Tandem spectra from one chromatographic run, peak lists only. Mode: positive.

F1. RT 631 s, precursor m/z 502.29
105.0339:47 113.0600:100 114.0630:6 133.0860:93 153.0909:6 167.0703:5 175.0754:82 176.0787:12 176.0938:22 177.1126:13 189.1277:6 217.1223:7 219.1018:27 235.1328:7 251.0915:7 293.1383:9 307.1551:6 487.2545:6

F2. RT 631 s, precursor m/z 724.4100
153.0911:21 173.0598:60 175.1118:26 177.1123:51 179.1064:22 197.1173:22 203.1068:54 225.1116:40 239.1274:30 241.1066:50 241.1435:39 249.1119:24 265.1434:31 275.1280:22 293.1384:100 367.2129:21 379.1746:27 399.2015:25

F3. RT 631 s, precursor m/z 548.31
133.0861:100 171.0836:15 177.1132:29 203.1068:18 225.1121:16 249.1124:14 251.0912:12 253.1071:22 265.1430:15 293.1382:59 294.1419:12 311.1490:16 355.1755:14 367.2113:12 399.2009:17 443.2299:11 531.2797:51 532.2847:18

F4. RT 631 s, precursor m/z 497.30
105.0339:7 113.0601:100 133.0860:69 135.0805:7 149.0703:23 163.0756:8 167.0704:16 171.0832:20 173.0597:12 176.0938:21 177.1134:13 179.1068:10 193.0970:9 207.1016:8 217.1216:6 225.1120:26 251.0911:9 253.1069:36

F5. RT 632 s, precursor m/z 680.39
167.0705:20 173.0600:38 175.1117:24 177.1123:45 179.1064:21 203.1068:57 225.1116:27 239.1269:27 241.1056:20 241.1427:33 243.1216:22 247.1324:21 249.1118:22 265.1436:29 275.1277:20 293.1384:100 367.2121:23 399.2012:24

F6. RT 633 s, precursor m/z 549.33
133.0860:100 149.0703:9 167.0702:14 171.0837:14 177.1129:29 179.1065:9 193.0964:10 203.1073:11 225.1115:17 249.1120:11 253.1069:27 265.1432:11 293.1381:45 311.1493:12 367.2124:9 399.2006:12 531.2788:26 533.2952:15

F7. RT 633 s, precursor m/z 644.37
133.0861:77 167.0702:11 169.1012:12 173.0598:28 177.1130:19 199.0754:17 209.1327:43 211.1483:24 237.1281:17 255.1379:100 256.1412:20 283.1710:9 301.1432:16 327.1592:33 345.1696:10 367.2117:24 379.1754:10 642.3179:13

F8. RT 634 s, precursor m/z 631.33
133.0861:41 134.0896:3 145.0648:6 173.0598:100 174.0632:13 175.0756:30 177.1129:9 189.0911:20 217.0860:51 218.0889:8 219.1018:22 239.1273:10 241.1440:4 277.1794:4 287.1267:3 367.2122:12 368.2155:4 631.3256:3

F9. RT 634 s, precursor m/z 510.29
113.0601:99 133.0860:100 149.0704:19 153.0912:8 167.0705:14 171.0834:14 176.0938:58 177.1006:9 177.1126:19 179.1065:8 189.1273:11 207.1377:8 217.1225:14 225.1118:17 235.1325:15 253.1069:19 279.1593:10 307.1541:11

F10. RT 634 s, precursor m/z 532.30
113.0601:91 133.0860:100 149.0702:15 167.0704:13 171.0832:11 175.0755:14 176.0937:43 177.1145:20 179.1068:11 217.1224:14 225.1118:16 249.1851:19 253.1068:19 277.1799:31 295.1898:24 305.1753:12 323.1854:48 367.2113:97

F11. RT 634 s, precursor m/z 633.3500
133.0861:62 167.0706:6 173.0599:100 174.0633:14 175.0757:64 176.0790:8 177.1127:14 179.1063:7 189.0909:18 197.1174:7 217.0861:42 218.0894:10 219.1017:39 219.1353:7 239.1273:14 241.1437:11 367.2120:7 379.1759:9

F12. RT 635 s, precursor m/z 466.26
113.0601:100 133.0861:99 149.0703:15 163.1481:15 167.0704:10 171.0833:8 176.0938:10 177.1015:41 177.1128:12 191.1430:12 195.1225:7 209.1535:16 219.1379:19 225.1118:11 237.1486:12 253.1070:11 281.1743:11 361.0271:8

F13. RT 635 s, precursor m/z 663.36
105.0339:26 113.0601:100 114.0634:7 133.0860:81 153.0909:7 167.0704:7 173.0598:33 175.0762:8 175.1117:15 177.1125:12 203.1067:23 217.0862:7 239.1280:8 247.1322:7 265.1424:7 293.1381:14 365.1952:7 367.2117:9

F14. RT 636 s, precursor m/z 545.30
113.0601:79 133.0860:71 167.0704:5 173.0599:14 175.0755:100 176.0788:13 176.0939:23 177.1138:15 189.1281:6 207.1386:6 217.1219:10 219.1016:38 219.1355:6 220.1047:5 235.1328:9 239.1276:5 279.1574:7 307.1545:8

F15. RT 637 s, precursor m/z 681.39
175.1118:27 177.1126:36 203.1068:66 221.1176:19 225.1117:17 241.1428:19 243.1221:25 247.1329:23 249.1117:35 265.1432:36 275.1273:27 293.1382:100 294.1421:19 311.1486:21 337.1638:18 367.2117:31 381.1913:17 399.2015:23

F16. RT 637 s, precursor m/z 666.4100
173.0598:5 177.1125:5 203.1068:3 239.1278:10 241.1411:4 249.1849:12 259.1692:9 277.1797:24 278.1828:5 287.1642:5 295.1907:13 305.1751:14 323.1855:24 324.1885:5 359.0283:15 360.0289:4 367.2115:100 368.2148:24

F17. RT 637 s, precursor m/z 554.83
133.0861:100 149.0704:13 153.0911:11 167.0705:20 171.0834:12 173.0598:8 176.0938:49 177.1011:13 177.1127:18 179.1065:10 189.1272:10 217.1225:13 225.1116:20 235.1325:12 253.1066:20 279.1598:8 307.1547:10 553.2619:14

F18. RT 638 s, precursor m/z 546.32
113.0601:91 133.0861:100 173.0598:8 175.0755:97 176.0787:13 176.0938:28 177.1136:24 217.1224:13 219.1014:40 219.1359:10 235.1329:10 239.1277:9 293.1385:14 307.1557:8 355.1747:8 367.2121:9 399.2018:11 531.2793:14

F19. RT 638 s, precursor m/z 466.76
113.0601:75 133.0860:100 149.0702:6 163.1481:19 177.1016:55 177.1127:13 179.1066:6 191.1429:14 195.1228:6 201.1276:8 209.1535:22 219.1380:26 237.1483:12 239.1486:10 241.1428:7 281.1744:15 309.1684:8 459.2575:7

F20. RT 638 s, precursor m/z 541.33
113.0601:99 133.0861:100 149.0704:19 167.0705:17 171.0832:18 173.0600:18 176.0939:47 177.1136:22 179.1070:9 189.1270:8 207.1020:8 207.1379:8 217.1225:14 225.1118:28 235.1326:13 253.1069:40 279.1592:12 307.1540:11

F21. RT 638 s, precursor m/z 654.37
105.0340:9 107.0860:3 113.0601:100 114.0633:7 125.0963:5 133.0861:35 151.1119:5 153.0909:5 175.0755:4 177.1123:7 179.1067:6 197.1172:9 199.0963:15 209.1326:4 241.1065:4 241.1431:10 243.1225:26 244.1259:4

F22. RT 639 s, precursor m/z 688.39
169.1009:13 173.0598:26 177.1125:16 199.0754:16 209.1326:47 210.1359:9 211.1482:27 237.1275:22 255.1378:100 256.1412:21 265.1216:12 283.1706:11 301.1433:15 327.1590:35 345.1693:12 367.2121:10 379.1753:10 686.3439:11

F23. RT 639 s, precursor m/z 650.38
105.0339:44 113.0601:66 133.0861:64 173.0598:39 174.0630:7 175.0755:100 176.0790:14 177.1127:10 197.1174:8 201.0910:11 217.0860:11 219.1016:36 239.1278:13 241.1416:8 259.1695:9 277.1800:14 367.2113:37 368.2154:9

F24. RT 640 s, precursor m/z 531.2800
113.0601:60 133.0861:100 149.0699:8 153.0910:8 167.0703:12 171.0833:8 176.0938:84 177.1126:26 189.1272:17 207.1379:16 217.1224:22 225.1115:9 235.1330:22 253.1073:9 279.1586:16 307.1539:21 413.2168:7 501.2681:7

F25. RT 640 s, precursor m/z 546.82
133.0860:100 175.0755:67 176.0787:11 176.0938:28 177.1134:26 217.1226:10 219.1018:26 219.1365:9 235.1329:11 239.1272:8 253.1058:10 279.1603:9 293.1375:18 355.1743:9 367.2113:9 399.2016:16 443.2284:9 531.2821:14

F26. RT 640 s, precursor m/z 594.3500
133.0861:100 153.0910:14 167.0703:15 177.1122:31 203.1066:12 225.1119:20 239.0933:11 243.1224:27 249.1482:12 253.1069:19 285.0096:39 286.0089:10 293.1383:44 294.1417:10 295.1542:10 299.0616:15 355.0696:20 577.3208:15

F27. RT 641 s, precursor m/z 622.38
133.0861:29 153.0910:3 177.1134:7 239.1280:7 241.1413:4 249.1848:13 259.1693:7 277.1797:22 278.1830:5 287.1639:4 295.1907:15 305.1748:11 323.1854:27 324.1886:6 365.1955:3 367.2114:100 368.2148:26 369.2180:3

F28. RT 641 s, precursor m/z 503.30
105.0339:35 113.0601:100 133.0860:88 134.0894:6 163.1482:10 167.0700:7 175.0754:53 176.0786:9 176.0938:9 177.1013:14 177.1126:12 191.1426:7 209.1532:9 219.1018:18 219.1377:14 225.1119:9 253.1071:14 281.1743:7

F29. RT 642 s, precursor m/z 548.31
133.0860:100 167.0702:9 175.0758:11 176.0939:36 177.1138:21 189.1273:10 217.1220:11 225.1116:10 235.1336:12 253.1065:17 267.1219:9 267.1583:8 279.1581:8 293.1386:11 307.1535:10 355.1738:8 399.2011:10 533.2948:13

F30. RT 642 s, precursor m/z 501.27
105.0339:54 113.0601:93 133.0861:83 163.1481:15 173.0598:14 175.0755:100 176.0784:12 176.0937:11 177.1004:31 177.1127:7 191.1428:11 201.1274:7 209.1536:13 219.1017:33 219.1372:18 237.1490:8 281.1740:10 437.2358:6

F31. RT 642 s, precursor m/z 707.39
105.0339:24 113.0601:100 114.0635:7 133.0860:67 153.0910:6 167.0705:6 173.0597:18 175.0762:6 175.1116:17 177.1123:10 183.0832:6 203.1066:27 221.1173:6 239.1276:7 247.1327:8 249.1117:7 265.1432:8 293.1382:16

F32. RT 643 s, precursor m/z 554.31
133.0861:100 134.0896:7 145.0753:7 153.0913:8 161.1324:7 167.0704:9 176.0939:86 177.1006:10 177.1125:24 189.1273:18 207.1382:12 217.1225:24 225.1108:8 235.1330:24 253.1067:8 255.1380:7 279.1596:16 307.1548:17

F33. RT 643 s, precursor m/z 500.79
105.0339:52 113.0600:94 133.0860:88 157.0750:8 163.1481:11 173.0596:16 175.0754:100 176.0785:11 176.0939:6 177.1014:27 177.1127:13 191.1431:10 209.1537:11 219.1017:33 219.1372:17 237.1481:7 241.1432:7 281.1741:8

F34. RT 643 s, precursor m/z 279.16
72.9378:2 81.0009:3 90.9483:3 109.0319:3 113.0601:5 118.9429:15 136.9533:15 149.0234:94 150.0267:10 158.9942:2 160.9895:40 161.9920:2 177.0051:5 179.0002:100 180.0027:6 197.0107:4 277.1410:12

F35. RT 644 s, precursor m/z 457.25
105.0339:45 106.0373:3 113.0600:100 114.0633:7 121.0651:5 121.1013:3 133.0860:57 157.0752:3 173.0598:11 175.0754:90 176.0790:11 177.0990:6 177.1147:8 197.1173:4 209.1536:5 219.1014:23 219.1354:5 281.1741:3

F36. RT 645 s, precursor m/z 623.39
133.0860:16 177.1131:4 231.1744:3 239.1275:4 249.1847:14 250.1875:3 259.1691:8 277.1797:24 278.1831:6 287.1646:3 295.1902:16 296.1939:4 305.1748:11 323.1852:28 324.1888:7 367.2113:100 368.2148:28 369.2181:5

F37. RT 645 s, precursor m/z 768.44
173.0598:37 175.1114:37 177.1122:39 203.1067:78 225.1116:25 231.1012:19 239.1273:25 241.1430:27 243.1216:27 247.1328:28 249.1118:33 265.1436:38 275.1275:36 293.1382:100 337.1653:20 379.1745:27 381.1906:18 399.2009:22

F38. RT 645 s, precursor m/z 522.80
113.0600:70 133.0860:100 134.0898:9 163.1482:15 176.0938:11 177.1001:40 177.1129:14 191.1430:14 209.1536:16 219.1382:23 237.1483:12 241.1439:9 281.1743:16 301.0594:10 309.1695:8 393.2071:11 437.2352:15 481.2619:9

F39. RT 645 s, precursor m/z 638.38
133.0860:100 153.0909:14 167.0704:12 173.0596:12 175.1117:14 177.1121:29 199.0963:11 203.1069:18 205.1226:11 225.1116:17 243.1223:39 249.1489:14 253.1063:12 265.1426:12 293.1382:53 294.1419:12 367.2105:12 399.2016:12

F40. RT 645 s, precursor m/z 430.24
98.9846:3 105.0339:19 113.0601:8 119.0858:4 133.0860:9 175.0754:100 176.0787:13 219.1015:23 220.1048:4

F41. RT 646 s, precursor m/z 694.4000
173.0598:39 175.0754:96 176.0789:11 177.1123:14 197.1170:13 201.0911:16 217.0860:15 219.1015:47 239.1274:28 241.1053:9 241.1419:15 249.1848:14 259.1691:14 277.1796:26 305.1749:13 323.1857:11 367.2112:100 368.2146:27

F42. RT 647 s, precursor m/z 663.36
105.0339:30 113.0600:100 114.0634:8 131.0705:5 133.0860:75 153.0910:8 167.0701:6 173.0598:10 175.0764:7 175.1117:10 177.1118:12 203.1065:15 221.1179:5 239.1273:7 265.1434:6 293.1382:13 365.1959:12 367.2090:5

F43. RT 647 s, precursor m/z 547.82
133.0860:100 163.1477:9 167.0703:10 175.0753:44 176.0786:9 176.0939:10 177.0990:20 177.1126:21 191.1426:9 209.1533:10 219.1017:16 219.1375:22 225.1122:12 237.1489:9 253.1059:16 281.1743:10 293.1391:12 533.2938:12

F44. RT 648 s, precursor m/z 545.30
113.0600:100 133.0860:94 163.1477:11 173.0595:14 175.0753:89 176.0783:11 176.0938:9 177.1014:28 177.1127:19 191.1426:13 209.1534:14 219.1017:35 219.1372:24 237.1481:14 281.1745:13 393.2077:9 437.2363:13 481.2606:14

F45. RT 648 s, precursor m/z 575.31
133.0860:100 134.0893:6 153.0911:7 167.0703:9 173.0597:8 175.0755:11 176.0936:46 177.1132:22 187.1117:9 189.1272:8 203.1074:6 215.1073:9 217.1222:12 225.1118:8 235.1330:14 279.1593:8 307.1542:11 367.2130:6

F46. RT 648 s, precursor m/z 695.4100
173.0598:10 175.0755:71 176.0789:10 177.1124:11 179.1065:8 197.1171:14 219.1016:36 239.1274:31 241.1066:19 241.1434:17 249.1850:10 259.1692:17 277.1797:26 287.1641:11 305.1752:15 323.1858:10 367.2115:100 368.2146:29

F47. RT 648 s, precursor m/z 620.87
133.0860:12 176.0938:4 177.1133:4 231.1738:2 249.1847:13 259.1693:6 277.1796:21 295.1901:16 305.1744:9 323.1850:28 324.1897:2 367.2111:100 368.2145:11

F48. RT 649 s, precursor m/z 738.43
173.0598:59 175.0755:89 177.1123:21 179.1066:13 197.1174:17 201.0910:13 217.0861:25 219.1016:54 239.1275:36 241.1066:16 241.1435:24 249.1849:13 259.1692:15 277.1798:27 305.1752:12 323.1866:11 367.2115:100 368.2149:27

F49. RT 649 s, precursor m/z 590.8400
133.0860:100 175.0755:62 176.0787:10 176.0938:27 177.1135:21 189.1275:9 217.1220:12 219.1015:31 219.1366:8 235.1324:11 239.1281:9 279.1580:9 285.0096:15 293.1382:16 307.1543:9 355.0698:10 367.2116:14 399.2011:10

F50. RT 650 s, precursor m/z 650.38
105.0339:40 113.0601:72 133.0860:49 173.0598:14 175.0754:100 176.0786:11 177.1127:10 197.0812:6 197.1170:7 219.1016:36 239.1276:8 241.1067:18 241.1420:7 249.1850:8 259.1698:7 277.1793:10 367.2112:32 368.2154:8

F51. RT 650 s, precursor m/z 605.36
133.0860:28 173.0599:10 175.0754:100 176.0786:10 176.0939:7 177.1125:7 219.1016:41 239.1272:7 249.1848:23 259.1690:12 277.1797:29 278.1824:6 295.1901:11 305.1748:8 323.1848:12 367.2113:94 368.2148:20 589.3227:6

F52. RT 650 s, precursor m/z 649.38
173.0598:16 175.0754:100 176.0786:9 176.0940:5 177.1124:8 217.0858:7 219.1016:44 220.1045:5 239.1275:11 249.1848:13 259.1692:9 277.1795:22 295.1907:8 305.1750:7 323.1848:11 367.2112:71 368.2147:18 633.3477:6

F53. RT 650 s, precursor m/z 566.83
133.0860:100 134.0898:8 163.1483:12 173.1326:9 177.1016:41 177.1128:19 191.1429:14 201.1279:8 203.1066:10 209.1538:14 219.1378:25 237.1479:13 241.1430:10 281.1747:17 309.1672:10 437.2347:10 481.2617:14 525.2872:8

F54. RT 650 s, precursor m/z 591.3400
133.0860:100 167.0700:10 175.0755:49 176.0788:9 176.0938:13 177.1124:18 219.1017:22 219.1373:8 225.1117:9 239.1270:9 267.1578:10 285.0093:19 293.1385:18 299.0618:8 355.0708:10 355.1755:11 367.2115:15 399.2009:13

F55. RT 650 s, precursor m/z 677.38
167.0706:13 173.0599:41 175.0755:100 176.0787:13 177.1124:26 179.1066:14 197.1173:17 217.0865:14 217.1222:13 219.1015:73 219.1352:15 225.1117:11 239.1272:31 241.1065:58 241.1434:28 281.1740:12 379.1747:11 393.1895:23

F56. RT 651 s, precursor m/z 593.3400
133.0860:100 167.0703:12 177.1123:25 177.1276:10 205.1221:11 225.1115:8 239.0943:9 267.1226:8 267.1587:20 285.0096:27 293.1383:14 295.1541:11 299.0616:10 355.0696:13 355.1743:11 367.2121:8 399.2014:15 577.3217:21

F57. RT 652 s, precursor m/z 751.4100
105.0339:23 113.0601:100 114.0633:7 131.0704:5 133.0860:64 153.0909:7 167.0705:7 173.0597:12 175.0761:6 175.1116:14 177.1122:10 203.1067:19 239.1274:8 247.1331:5 265.1432:8 293.1384:18 365.1952:5 367.2116:5

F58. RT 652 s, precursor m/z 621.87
133.0860:12 176.0936:3 177.1136:3 231.1743:3 249.1847:17 250.1879:3 259.1691:8 277.1795:25 278.1833:5 287.1640:2 295.1898:17 296.1933:3 305.1744:8 323.1849:25 324.1883:5 349.2019:2 367.2111:100 368.2143:23

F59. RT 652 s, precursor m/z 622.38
133.0860:14 176.0939:3 177.1126:3 231.1740:3 249.1847:16 250.1885:3 259.1688:7 277.1796:24 278.1828:5 295.1902:16 296.1943:3 305.1746:9 323.1850:27 324.1884:5 349.2002:2 367.2112:100 368.2146:23 369.2181:4

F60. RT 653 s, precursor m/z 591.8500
133.0860:100 175.0755:38 176.0785:8 177.0983:11 177.1124:18 191.1428:8 219.1017:17 219.1375:14 225.1122:8 241.1432:10 267.1586:11 281.1733:9 285.0094:22 293.1383:13 299.0613:9 355.0701:10 355.1744:10 399.2005:16

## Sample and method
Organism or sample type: Theonella swinhoei
Acquired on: Q Exactive
Preparation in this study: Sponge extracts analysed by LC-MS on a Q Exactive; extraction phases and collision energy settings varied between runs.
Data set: Theonella swinhoei (white chemotype)
